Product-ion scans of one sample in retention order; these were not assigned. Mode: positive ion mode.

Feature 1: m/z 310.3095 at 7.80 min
> 70 %: m/z 310.313
10–30 %: m/z 111.086 / 149.130 / 254.251 / 270.259
≤ 10 %: m/z 83.085 / 86.106 / 136.122 / 170.157 / 242.874

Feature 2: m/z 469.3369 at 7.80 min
> 70 %: m/z 187.036
30–70 %: m/z 466.329
10–30 %: m/z 109.099 / 135.111 / 205.105 / 233.222 / 265.226 / 289.291 / 466.296 / 466.531

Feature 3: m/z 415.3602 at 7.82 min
> 70 %: m/z 151.075
10–30 %: m/z 177.092 / 191.106
≤ 10 %: m/z 85.100 / 123.080 / 133.088 / 152.078 / 165.091 / 205.126 / 309.278

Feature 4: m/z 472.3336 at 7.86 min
> 70 %: m/z 469.351 / 470.358
30–70 %: m/z 171.137 / 199.168
10–30 %: m/z 133.087 / 227.201 / 311.295 / 472.327
≤ 10 %: m/z 96.088 / 221.138

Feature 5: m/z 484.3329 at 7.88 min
> 70 %: m/z 311.294
10–30 %: m/z 166.089 / 312.295 / 481.352
≤ 10 %: m/z 87.047 / 95.088 / 97.093 / 144.074 / 267.262 / 385.934

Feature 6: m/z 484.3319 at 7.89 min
> 70 %: m/z 311.295
10–30 %: m/z 312.300
≤ 10 %: m/z 89.061 / 95.084 / 99.116 / 133.088 / 144.080 / 188.104 / 267.268 / 351.197

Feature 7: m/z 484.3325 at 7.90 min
> 70 %: m/z 311.294
10–30 %: m/z 267.268 / 312.299
≤ 10 %: m/z 89.060 / 97.099 / 123.116 / 133.085 / 144.075 / 177.113 / 210.115

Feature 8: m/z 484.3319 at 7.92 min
> 70 %: m/z 311.294
10–30 %: m/z 267.271 / 312.296
≤ 10 %: m/z 85.101 / 89.059 / 97.101 / 133.084 / 177.115 / 188.105 / 421.234

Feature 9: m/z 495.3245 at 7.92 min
> 70 %: m/z 311.295 / 495.324
10–30 %: m/z 89.058 / 133.087 / 312.297
≤ 10 %: m/z 155.100 / 177.111 / 267.262 / 312.247 / 313.299

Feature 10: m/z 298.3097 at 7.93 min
> 70 %: m/z 298.312
30–70 %: m/z 256.264
≤ 10 %: m/z 125.962 / 135.115 / 200.197 / 241.133 / 256.204 / 257.264 / 283.035 / 296.302

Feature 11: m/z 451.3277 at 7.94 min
> 70 %: m/z 311.295
30–70 %: m/z 89.060 / 133.085
10–30 %: m/z 177.112 / 267.267 / 312.301
≤ 10 %: m/z 155.095 / 265.164 / 309.190 / 313.293

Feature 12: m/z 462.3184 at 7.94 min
> 70 %: m/z 311.292
10–30 %: m/z 89.060 / 109.100 / 177.111 / 221.139 / 267.265 / 283.269 / 309.283 / 312.297
≤ 10 %: m/z 167.070

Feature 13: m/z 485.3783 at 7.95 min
> 70 %: m/z 485.385
30–70 %: m/z 311.298 / 483.330
10–30 %: m/z 89.057 / 312.295
≤ 10 %: m/z 125.137 / 210.117 / 240.233 / 483.145 / 483.260

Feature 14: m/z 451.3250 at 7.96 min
> 70 %: m/z 311.294
10–30 %: m/z 109.098 / 133.084 / 312.299
≤ 10 %: m/z 89.058 / 98.983 / 241.122 / 268.284 / 311.251 / 312.211

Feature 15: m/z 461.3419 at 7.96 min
> 70 %: m/z 283.264
30–70 %: m/z 311.295
10–30 %: m/z 95.083 / 284.268
≤ 10 %: m/z 123.120 / 133.084 / 134.091 / 193.082 / 231.210 / 445.359

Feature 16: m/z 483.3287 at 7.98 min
> 70 %: m/z 483.328
10–30 %: m/z 311.299 / 431.756 / 464.298
≤ 10 %: m/z 84.081 / 85.029 / 175.003 / 367.266 / 432.250 / 481.347

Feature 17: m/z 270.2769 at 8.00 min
> 70 %: m/z 270.279
≤ 10 %: m/z 214.216

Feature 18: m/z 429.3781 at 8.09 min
> 70 %: m/z 165.092
10–30 %: m/z 311.291
≤ 10 %: m/z 109.102 / 123.119 / 147.117 / 151.074 / 174.058 / 191.116 / 205.123 / 316.297

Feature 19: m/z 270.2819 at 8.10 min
> 70 %: m/z 270.280
≤ 10 %: m/z 84.080 / 86.105 / 93.066 / 95.072 / 181.105 / 199.863

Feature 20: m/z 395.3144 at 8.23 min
> 70 %: m/z 395.312
10–30 %: m/z 305.079 / 393.209 / 393.321
≤ 10 %: m/z 107.087 / 137.070 / 237.242 / 277.945 / 379.333 / 390.215

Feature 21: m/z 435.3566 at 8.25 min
> 70 %: m/z 98.983
10–30 %: m/z 116.993 / 267.172 / 433.297
≤ 10 %: m/z 173.022 / 184.987 / 194.994 / 196.980 / 283.266 / 391.331

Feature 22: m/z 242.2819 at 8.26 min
> 70 %: m/z 242.283
10–30 %: m/z 85.100
≤ 10 %: m/z 84.089 / 199.227 / 203.878

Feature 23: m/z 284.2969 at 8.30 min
> 70 %: m/z 284.295
≤ 10 %: m/z 83.086 / 84.087 / 103.095 / 111.120 / 153.128 / 219.139 / 247.241

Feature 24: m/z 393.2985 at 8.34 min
> 70 %: m/z 393.297
10–30 %: m/z 109.102 / 149.025
≤ 10 %: m/z 133.100 / 140.901 / 167.030 / 195.128 / 241.128 / 279.157 / 391.286

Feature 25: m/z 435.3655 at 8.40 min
> 70 %: m/z 98.985
10–30 %: m/z 116.994 / 433.363
≤ 10 %: m/z 81.072 / 108.083 / 169.198 / 249.008 / 297.113 / 299.090 / 435.370

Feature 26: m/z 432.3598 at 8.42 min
> 70 %: m/z 98.984
30–70 %: m/z 191.105 / 432.356
10–30 %: m/z 109.101 / 151.076 / 189.089
≤ 10 %: m/z 192.106 / 228.996 / 326.310 / 393.244

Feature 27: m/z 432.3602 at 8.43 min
> 70 %: m/z 98.984 / 191.107
30–70 %: m/z 164.084 / 432.360
10–30 %: m/z 85.065 / 151.076 / 152.085 / 192.114 / 267.174 / 415.357

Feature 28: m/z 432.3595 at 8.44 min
> 70 %: m/z 191.107 / 432.358
30–70 %: m/z 98.984 / 164.084
10–30 %: m/z 151.075 / 152.084 / 189.089 / 192.111 / 414.344
≤ 10 %: m/z 415.351

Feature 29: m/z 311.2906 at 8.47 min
> 70 %: m/z 311.294
≤ 10 %: m/z 123.080 / 217.891 / 236.096 / 270.268 / 308.897 / 309.327 / 309.781

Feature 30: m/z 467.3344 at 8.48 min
> 70 %: m/z 467.332
≤ 10 %: m/z 89.064 / 125.089 / 127.071 / 133.085 / 172.139 / 193.034 / 199.173 / 299.236 / 301.061

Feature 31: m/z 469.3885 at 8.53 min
> 70 %: m/z 469.387
30–70 %: m/z 467.334
≤ 10 %: m/z 151.109 / 153.069 / 227.194 / 250.244 / 429.404 / 466.534 / 467.403 / 467.524

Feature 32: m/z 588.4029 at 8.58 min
> 70 %: m/z 227.200
10–30 %: m/z 199.169 / 228.202 / 311.297 / 585.430 / 586.396
≤ 10 %: m/z 89.058 / 97.102 / 173.160 / 585.382

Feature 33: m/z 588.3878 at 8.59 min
> 70 %: m/z 227.201
10–30 %: m/z 183.175 / 199.170 / 228.205 / 585.432 / 586.407
≤ 10 %: m/z 115.111 / 121.106 / 255.233 / 585.903

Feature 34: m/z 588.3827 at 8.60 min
> 70 %: m/z 227.202 / 588.388
10–30 %: m/z 117.092 / 175.135 / 199.168 / 228.203 / 255.231 / 585.901 / 586.411
≤ 10 %: m/z 585.408

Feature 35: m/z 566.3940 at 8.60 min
> 70 %: m/z 227.201
10–30 %: m/z 228.205 / 282.277
≤ 10 %: m/z 109.105 / 117.047 / 133.085 / 173.154 / 199.126 / 309.278 / 310.308

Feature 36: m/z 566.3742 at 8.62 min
> 70 %: m/z 227.201 / 566.375
10–30 %: m/z 228.203 / 311.293
≤ 10 %: m/z 199.170 / 229.205 / 255.236 / 282.277 / 283.265 / 310.306

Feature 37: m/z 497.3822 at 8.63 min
> 70 %: m/z 497.380
30–70 %: m/z 160.076
≤ 10 %: m/z 81.069 / 98.982 / 115.056 / 117.056 / 133.066 / 177.104 / 436.358 / 482.398

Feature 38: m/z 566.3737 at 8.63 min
> 70 %: m/z 566.371
30–70 %: m/z 227.201
10–30 %: m/z 228.207 / 311.300
≤ 10 %: m/z 199.167 / 282.276 / 283.284 / 310.314 / 312.299 / 563.892

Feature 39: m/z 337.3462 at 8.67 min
> 70 %: m/z 337.348
10–30 %: m/z 97.100
≤ 10 %: m/z 81.069 / 95.089 / 109.100 / 125.137 / 141.129 / 166.945 / 169.086 / 278.291

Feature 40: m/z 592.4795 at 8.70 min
> 70 %: m/z 199.169 / 227.201
30–70 %: m/z 592.478
10–30 %: m/z 171.136 / 228.206 / 255.231
≤ 10 %: m/z 200.172 / 256.235 / 311.292

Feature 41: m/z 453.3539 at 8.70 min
> 70 %: m/z 453.357
≤ 10 %: m/z 83.087 / 151.148 / 181.083 / 203.119 / 257.246 / 278.090 / 372.208 / 409.101 / 451.312

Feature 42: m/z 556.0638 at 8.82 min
> 70 %: m/z 553.409
10–30 %: m/z 554.409
≤ 10 %: m/z 81.032 / 175.133 / 227.201 / 233.173 / 273.191

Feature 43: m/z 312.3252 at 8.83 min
> 70 %: m/z 312.329
≤ 10 %: m/z 84.081 / 151.148 / 247.232 / 249.223 / 270.247 / 270.282 / 310.306

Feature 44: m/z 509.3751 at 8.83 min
> 70 %: m/z 227.198 / 283.174
30–70 %: m/z 75.102 / 117.057 / 160.080 / 178.128 / 245.141 / 283.262 / 369.364 / 400.994

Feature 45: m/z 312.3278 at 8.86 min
> 70 %: m/z 312.324
10–30 %: m/z 270.278 / 294.316
≤ 10 %: m/z 89.055 / 117.039 / 267.293 / 271.279 / 272.300

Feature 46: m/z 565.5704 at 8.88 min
> 70 %: m/z 282.280 / 310.312
30–70 %: m/z 565.570
10–30 %: m/z 283.263 / 283.285 / 309.322 / 311.313 / 327.336
≤ 10 %: m/z 299.302 / 300.319

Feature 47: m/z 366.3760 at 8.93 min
> 70 %: m/z 366.378
30–70 %: m/z 83.084
10–30 %: m/z 85.099 / 87.042 / 97.100 / 130.162 / 141.128 / 144.137 / 184.168 / 324.335

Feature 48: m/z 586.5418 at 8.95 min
> 70 %: m/z 264.269 / 568.538 / 586.546
30–70 %: m/z 175.136 / 213.152 / 255.220 / 256.241 / 265.273 / 412.307 / 551.518

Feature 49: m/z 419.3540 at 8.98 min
> 70 %: m/z 153.053 / 419.353
10–30 %: m/z 139.117 / 141.060 / 162.072 / 237.149
≤ 10 %: m/z 109.106 / 152.075 / 199.165 / 227.198

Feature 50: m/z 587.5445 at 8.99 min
> 70 %: m/z 566.551
30–70 %: m/z 227.203 / 266.284 / 548.542 / 567.554
10–30 %: m/z 255.225 / 256.236 / 278.282 / 568.535 / 585.481

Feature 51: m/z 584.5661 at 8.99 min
> 70 %: m/z 548.542
30–70 %: m/z 566.557 / 567.556 / 568.527 / 582.388
10–30 %: m/z 157.102 / 255.227 / 266.282 / 284.289 / 584.568

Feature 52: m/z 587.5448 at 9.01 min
> 70 %: m/z 587.547
10–30 %: m/z 566.538 / 567.554 / 585.468
≤ 10 %: m/z 227.194 / 283.260 / 308.262 / 548.534 / 549.560 / 585.407

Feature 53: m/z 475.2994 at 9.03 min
> 70 %: m/z 98.985
10–30 %: m/z 116.994 / 267.170 / 307.107 / 419.239 / 435.365
≤ 10 %: m/z 85.104 / 251.046 / 473.318 / 475.295

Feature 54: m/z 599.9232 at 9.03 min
> 70 %: m/z 227.201 / 255.233 / 597.427 / 599.916
30–70 %: m/z 87.044 / 206.129 / 224.165 / 231.100 / 256.244 / 523.437

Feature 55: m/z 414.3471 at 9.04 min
> 70 %: m/z 151.076 / 414.350
10–30 %: m/z 125.144 / 150.066 / 175.077 / 177.090 / 191.105 / 205.122 / 283.265
≤ 10 %: m/z 412.385

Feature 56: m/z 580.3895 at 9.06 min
> 70 %: m/z 580.391
10–30 %: m/z 133.084 / 227.199 / 255.234 / 266.286 / 578.414
≤ 10 %: m/z 109.105 / 186.128 / 284.300 / 561.485

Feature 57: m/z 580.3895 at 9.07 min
> 70 %: m/z 580.393
10–30 %: m/z 81.034 / 227.199 / 228.204 / 255.231 / 283.265 / 296.256
≤ 10 %: m/z 227.177 / 233.175 / 281.290

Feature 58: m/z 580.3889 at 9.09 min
> 70 %: m/z 580.388
30–70 %: m/z 227.201
10–30 %: m/z 99.081 / 255.231 / 256.238 / 282.281 / 327.331 / 577.908
≤ 10 %: m/z 245.287 / 284.295

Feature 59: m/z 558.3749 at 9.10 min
> 70 %: m/z 558.372
30–70 %: m/z 124.087 / 264.271
10–30 %: m/z 227.195 / 255.230 / 262.253 / 391.205 / 556.384
≤ 10 %: m/z 115.075 / 125.089

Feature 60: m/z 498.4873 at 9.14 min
> 70 %: m/z 98.983
30–70 %: m/z 480.473 / 498.492
10–30 %: m/z 109.097 / 238.249 / 256.261 / 270.286 / 457.336 / 481.483 / 495.570

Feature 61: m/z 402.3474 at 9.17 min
> 70 %: m/z 402.348
30–70 %: m/z 137.058 / 138.067
10–30 %: m/z 136.050 / 150.065 / 151.076 / 177.092
≤ 10 %: m/z 149.058 / 163.081 / 399.309

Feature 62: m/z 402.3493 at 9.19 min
> 70 %: m/z 402.349
30–70 %: m/z 137.059 / 177.091
10–30 %: m/z 138.069
≤ 10 %: m/z 97.105 / 136.055 / 149.137 / 150.064 / 178.094 / 191.105

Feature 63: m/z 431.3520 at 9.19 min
> 70 %: m/z 98.984
30–70 %: m/z 431.349
10–30 %: m/z 165.094 / 175.078
≤ 10 %: m/z 85.102 / 116.996 / 137.061 / 167.068 / 168.072 / 429.279

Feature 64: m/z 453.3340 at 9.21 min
> 70 %: m/z 453.333
30–70 %: m/z 187.035
10–30 %: m/z 98.987
≤ 10 %: m/z 165.090 / 188.035 / 203.088 / 205.049 / 218.047 / 418.374 / 451.402

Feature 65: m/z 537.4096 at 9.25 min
> 70 %: m/z 537.416
10–30 %: m/z 282.277
≤ 10 %: m/z 87.043 / 135.114 / 212.202 / 223.062 / 268.261 / 271.282 / 298.989 / 522.489

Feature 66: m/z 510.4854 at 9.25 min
> 70 %: m/z 264.271
30–70 %: m/z 492.477 / 493.480
10–30 %: m/z 133.084 / 250.255 / 253.263 / 282.276 / 510.490
≤ 10 %: m/z 422.016 / 474.473

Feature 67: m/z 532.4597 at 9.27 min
> 70 %: m/z 227.201
10–30 %: m/z 87.045 / 89.058 / 110.106 / 199.173 / 199.921 / 228.209 / 255.227 / 529.384
≤ 10 %: m/z 224.239

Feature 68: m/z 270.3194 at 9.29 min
> 70 %: m/z 270.317
10–30 %: m/z 85.092
≤ 10 %: m/z 97.100 / 101.071 / 244.958 / 252.156

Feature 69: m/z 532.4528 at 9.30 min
> 70 %: m/z 227.204
10–30 %: m/z 199.171 / 228.206 / 282.283
≤ 10 %: m/z 127.149 / 223.146 / 306.316 / 312.299 / 367.179 / 385.401

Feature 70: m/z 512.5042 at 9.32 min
> 70 %: m/z 492.478 / 512.499
30–70 %: m/z 236.239 / 264.269 / 493.474 / 494.489
10–30 %: m/z 252.264 / 265.274 / 270.283 / 288.282

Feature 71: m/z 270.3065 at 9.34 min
> 70 %: m/z 85.103 / 112.916 / 112.978 / 136.085 / 196.085 / 268.261

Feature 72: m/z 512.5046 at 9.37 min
> 70 %: m/z 494.491 / 512.507
30–70 %: m/z 270.279 / 495.496
10–30 %: m/z 95.085 / 242.248 / 252.270 / 256.269 / 288.288 / 510.851

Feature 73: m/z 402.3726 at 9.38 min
> 70 %: m/z 402.376
10–30 %: m/z 135.117 / 201.162 / 400.356
≤ 10 %: m/z 121.100 / 154.124 / 161.133 / 171.116 / 175.151 / 327.092

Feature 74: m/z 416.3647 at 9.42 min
> 70 %: m/z 151.076 / 416.365
10–30 %: m/z 150.068 / 152.079 / 177.094 / 191.108
≤ 10 %: m/z 123.079 / 159.080 / 176.084 / 192.109

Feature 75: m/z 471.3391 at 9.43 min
> 70 %: m/z 471.333
≤ 10 %: m/z 104.996 / 175.154 / 186.136 / 199.157 / 205.111 / 214.255 / 429.037 / 460.945 / 469.490

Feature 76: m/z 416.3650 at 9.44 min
> 70 %: m/z 416.364
30–70 %: m/z 151.075
10–30 %: m/z 150.069 / 152.079 / 191.106
≤ 10 %: m/z 153.080 / 163.110 / 177.093 / 205.123 / 373.315

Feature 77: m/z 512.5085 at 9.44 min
> 70 %: m/z 494.500 / 512.502
30–70 %: m/z 252.268
10–30 %: m/z 145.087 / 228.232 / 242.251 / 256.258 / 284.295 / 495.492 / 496.506

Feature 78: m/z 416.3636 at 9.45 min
> 70 %: m/z 151.075 / 416.367
10–30 %: m/z 191.107
≤ 10 %: m/z 150.069 / 152.079 / 166.097 / 177.090 / 192.109 / 205.123 / 373.318

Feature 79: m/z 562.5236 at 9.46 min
> 70 %: m/z 264.267
30–70 %: m/z 265.269 / 282.279 / 544.510 / 559.382
10–30 %: m/z 310.309 / 327.338 / 545.505 / 560.379
≤ 10 %: m/z 252.264

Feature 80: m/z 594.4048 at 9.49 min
> 70 %: m/z 594.404
≤ 10 %: m/z 87.043 / 227.202 / 255.231 / 283.263 / 284.273 / 313.275 / 492.815 / 591.372 / 591.957

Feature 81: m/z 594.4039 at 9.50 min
> 70 %: m/z 594.407
10–30 %: m/z 591.920
≤ 10 %: m/z 87.051 / 155.845 / 227.199 / 283.264 / 310.310 / 592.383 / 592.433 / 592.492

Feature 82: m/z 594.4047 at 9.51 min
> 70 %: m/z 594.403
10–30 %: m/z 227.203 / 283.264 / 591.920 / 591.961 / 592.425
≤ 10 %: m/z 117.096 / 299.257 / 373.185 / 555.004

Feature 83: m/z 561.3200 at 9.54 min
> 70 %: m/z 559.380 / 561.326
30–70 %: m/z 264.266 / 282.281 / 544.498 / 559.426
10–30 %: m/z 124.089 / 262.249 / 279.234 / 559.527

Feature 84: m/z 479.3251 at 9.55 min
> 70 %: m/z 98.984 / 479.326
10–30 %: m/z 228.230 / 256.262 / 267.177 / 435.361
≤ 10 %: m/z 89.060 / 123.083 / 311.131 / 436.329

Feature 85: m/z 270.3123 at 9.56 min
> 70 %: m/z 270.316
≤ 10 %: m/z 101.070 / 112.081 / 113.130 / 166.093 / 254.254

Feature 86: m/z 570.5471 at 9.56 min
> 70 %: m/z 570.551
30–70 %: m/z 552.540
10–30 %: m/z 266.279 / 284.286 / 285.294 / 534.523 / 553.538 / 554.554
≤ 10 %: m/z 568.531 / 568.575

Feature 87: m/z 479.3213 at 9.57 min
> 70 %: m/z 98.984
30–70 %: m/z 479.326
10–30 %: m/z 284.296 / 435.369
≤ 10 %: m/z 85.100 / 133.086 / 229.238 / 256.260 / 268.174 / 311.308

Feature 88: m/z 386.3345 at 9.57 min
> 70 %: m/z 386.340
30–70 %: m/z 341.195 / 370.312
10–30 %: m/z 129.109 / 204.133 / 300.674 / 342.195 / 345.023 / 371.316 / 384.441

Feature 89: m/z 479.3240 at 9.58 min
> 70 %: m/z 98.983 / 479.323
10–30 %: m/z 85.101 / 116.993 / 267.163 / 431.362
≤ 10 %: m/z 231.147 / 257.271 / 327.352 / 435.346

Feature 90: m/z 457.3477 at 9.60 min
> 70 %: m/z 457.342
10–30 %: m/z 283.267 / 455.332
≤ 10 %: m/z 136.998 / 165.089 / 179.048 / 201.164 / 216.088 / 302.022 / 346.310

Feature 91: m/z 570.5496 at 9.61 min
> 70 %: m/z 570.543
30–70 %: m/z 552.536
10–30 %: m/z 266.283 / 510.487 / 553.532 / 567.458
≤ 10 %: m/z 286.275 / 302.302 / 554.540 / 568.454

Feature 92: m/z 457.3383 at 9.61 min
> 70 %: m/z 187.041 / 187.082 / 455.335
30–70 %: m/z 202.107 / 205.123 / 215.134 / 289.154 / 311.283 / 411.006 / 411.284

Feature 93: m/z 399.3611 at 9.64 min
> 70 %: m/z 399.364
10–30 %: m/z 81.070 / 97.063 / 149.137 / 370.027 / 397.295
≤ 10 %: m/z 123.118 / 131.084 / 137.133 / 376.392

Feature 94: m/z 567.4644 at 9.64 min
> 70 %: m/z 552.539 / 567.458
30–70 %: m/z 266.282 / 284.293
10–30 %: m/z 254.287 / 268.264 / 302.304 / 534.522 / 553.542 / 565.563

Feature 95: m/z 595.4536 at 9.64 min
> 70 %: m/z 595.450
30–70 %: m/z 592.528
10–30 %: m/z 593.485 / 593.532
≤ 10 %: m/z 133.087 / 149.137 / 182.900 / 429.368 / 593.448 / 593.612

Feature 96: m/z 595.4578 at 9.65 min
> 70 %: m/z 595.452
10–30 %: m/z 592.529 / 593.534
≤ 10 %: m/z 179.141 / 243.213 / 311.304 / 451.789 / 461.427 / 575.500 / 592.305

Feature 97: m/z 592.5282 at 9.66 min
> 70 %: m/z 592.524
30–70 %: m/z 227.202
10–30 %: m/z 199.173 / 228.199 / 255.231 / 256.236 / 373.310 / 589.388 / 589.560 / 590.349

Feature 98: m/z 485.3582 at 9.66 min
> 70 %: m/z 485.358
10–30 %: m/z 482.269
≤ 10 %: m/z 88.050 / 101.063 / 119.010 / 133.027 / 135.100 / 201.179 / 265.254 / 411.330

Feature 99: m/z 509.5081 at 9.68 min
> 70 %: m/z 282.280
30–70 %: m/z 254.250 / 509.502
10–30 %: m/z 227.208 / 255.251 / 271.276 / 281.295 / 283.284 / 311.312 / 507.345

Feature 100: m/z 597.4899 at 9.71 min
> 70 %: m/z 597.495
10–30 %: m/z 87.041 / 133.087 / 137.133 / 146.105 / 343.965
≤ 10 %: m/z 93.068 / 107.083 / 520.511 / 594.450

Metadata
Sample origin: Homo sapiens
Acquired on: maXis
Study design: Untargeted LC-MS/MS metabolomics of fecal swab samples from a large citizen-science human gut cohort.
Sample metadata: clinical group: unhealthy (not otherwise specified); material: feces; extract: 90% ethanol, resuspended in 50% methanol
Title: AmericanGut3K dataset
Tags: Fecal
MassIVE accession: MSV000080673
